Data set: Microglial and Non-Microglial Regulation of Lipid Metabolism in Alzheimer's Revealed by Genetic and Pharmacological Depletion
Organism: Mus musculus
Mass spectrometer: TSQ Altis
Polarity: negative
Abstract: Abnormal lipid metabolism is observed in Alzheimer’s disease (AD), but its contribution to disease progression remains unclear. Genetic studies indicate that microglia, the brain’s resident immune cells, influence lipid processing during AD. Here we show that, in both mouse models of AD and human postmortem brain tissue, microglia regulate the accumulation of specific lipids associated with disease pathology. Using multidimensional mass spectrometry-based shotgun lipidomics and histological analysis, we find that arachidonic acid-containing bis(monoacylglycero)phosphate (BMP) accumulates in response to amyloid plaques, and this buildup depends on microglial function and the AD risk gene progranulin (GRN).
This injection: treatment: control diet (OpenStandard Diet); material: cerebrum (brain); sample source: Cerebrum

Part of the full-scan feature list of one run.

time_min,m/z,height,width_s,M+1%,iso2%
0.40,911.6,5.6e4,5,55,-
0.40,630.8,5.5e4,5,-,-
0.40,802.9,5.5e4,6,-,-
0.40,677.1,5.5e4,3,-,-
0.40,621.4,5.2e4,6,-,-
0.40,854.8,5.1e4,4,77,-
0.40,958.0,5.1e4,4,-,-
0.40,713.7,4.8e4,9,-,-
0.40,552.2,4.7e4,6,-,-
0.40,899.3,4.7e4,3,-,-
0.40,532.2,4.7e4,3,-,-
0.40,964.2,4.6e4,5,-,-
0.40,917.1,4.6e4,6,-,-
0.40,974.8,4.1e4,5,-,-
0.40,732.9,4.0e4,4,-,-
0.40,622.0,3.7e4,7,-,-
0.41,790.6,2.6e6,6,50,18
0.41,746.5,1.0e6,6,51,-
0.41,748.6,5.9e5,6,49,-
0.41,744.5,5.1e5,6,34,-
0.41,862.7,1.9e5,4,-,-
0.41,857.6,1.6e5,5,84,-
0.41,804.5,1.5e5,6,-,-
0.41,754.2,1.3e5,3,-,-
0.41,784.5,1.2e5,3,-,-
0.41,860.7,1.1e5,5,-,-
0.41,865.6,1.1e5,6,-,-
0.41,807.5,1.1e5,7,-,-
0.41,737.5,9.3e4,7,-,-
0.41,741.5,6.9e4,8,-,-
0.41,533.9,6.9e4,3,-,-
0.41,699.6,6.9e4,3,-,-
0.41,626.2,6.8e4,5,-,-
0.41,507.2,6.6e4,4,-,-
0.41,526.2,6.6e4,5,-,-
0.41,628.2,6.3e4,6,-,-
0.41,644.9,6.3e4,8,-,-
0.41,620.0,6.2e4,7,-,-
0.41,549.4,5.9e4,6,-,-
0.41,515.1,5.9e4,5,-,-
0.41,519.1,5.9e4,5,-,-
0.41,692.8,5.6e4,2,-,-
0.41,814.5,5.6e4,5,-,-
0.41,609.4,5.6e4,7,-,-
0.41,877.8,5.5e4,5,-,-
0.41,638.1,5.2e4,5,-,-
0.41,801.9,5.0e4,5,-,-
0.41,573.9,5.0e4,5,-,-
0.41,913.8,4.8e4,6,-,-
0.41,631.7,4.8e4,6,-,-
0.41,908.1,4.6e4,2,-,-
0.41,733.8,4.6e4,4,-,-
0.41,588.0,4.5e4,3,-,-
0.41,516.9,4.4e4,3,-,-
0.41,926.1,4.0e4,4,-,-
0.41,611.3,3.8e4,5,-,-
0.41,591.7,3.5e4,3,-,-
0.41,992.5,3.4e4,4,40,-
0.41,899.8,3.3e4,5,-,-
0.41,653.5,3.2e4,7,-,-
0.42,762.5,9.6e5,4,40,-
0.42,750.5,9.0e5,5,36,18
0.42,821.5,2.4e5,4,-,-
0.42,883.6,2.1e5,4,57,-
0.42,693.5,2.0e5,5,41,-
0.42,753.5,1.9e5,4,-,-
0.42,808.6,1.9e5,5,64,-
0.42,819.6,1.8e5,4,-,-
0.42,820.6,1.5e5,5,-,-
0.42,756.6,1.5e5,3,64,-
0.42,816.6,1.3e5,4,82,-
0.42,760.6,1.3e5,5,-,-
0.42,818.6,1.3e5,4,-,-
0.42,826.5,9.1e4,6,-,-
0.42,591.3,8.2e4,7,-,-
0.42,587.5,7.1e4,9,-,-
0.42,598.9,6.9e4,3,-,-
0.42,703.4,6.3e4,3,-,-
0.42,607.7,5.3e4,4,-,-
0.42,867.4,5.1e4,5,-,-
0.42,643.0,4.8e4,5,-,-
0.42,508.0,4.7e4,6,-,-
0.42,630.5,4.4e4,7,65,-
0.42,638.5,4.3e4,6,-,-
0.42,872.8,4.2e4,3,-,-
0.42,734.4,4.2e4,7,-,-
0.42,934.0,4.0e4,3,-,-
0.42,968.8,3.9e4,5,-,-
0.42,896.5,3.8e4,6,-,-
0.42,538.1,3.7e4,6,-,-
0.42,697.7,3.5e4,5,-,-
0.42,987.1,3.3e4,4,-,-
0.42,531.4,3.1e4,6,-,-
0.42,955.0,3.1e4,6,-,-
0.42,648.2,3.1e4,7,-,-
0.42,939.4,3.1e4,5,-,-
0.43,766.6,2.0e6,4,44,20
0.43,764.5,4.2e5,4,58,-
0.43,888.6,2.9e5,7,46,-
0.43,754.6,2.5e5,4,44,-
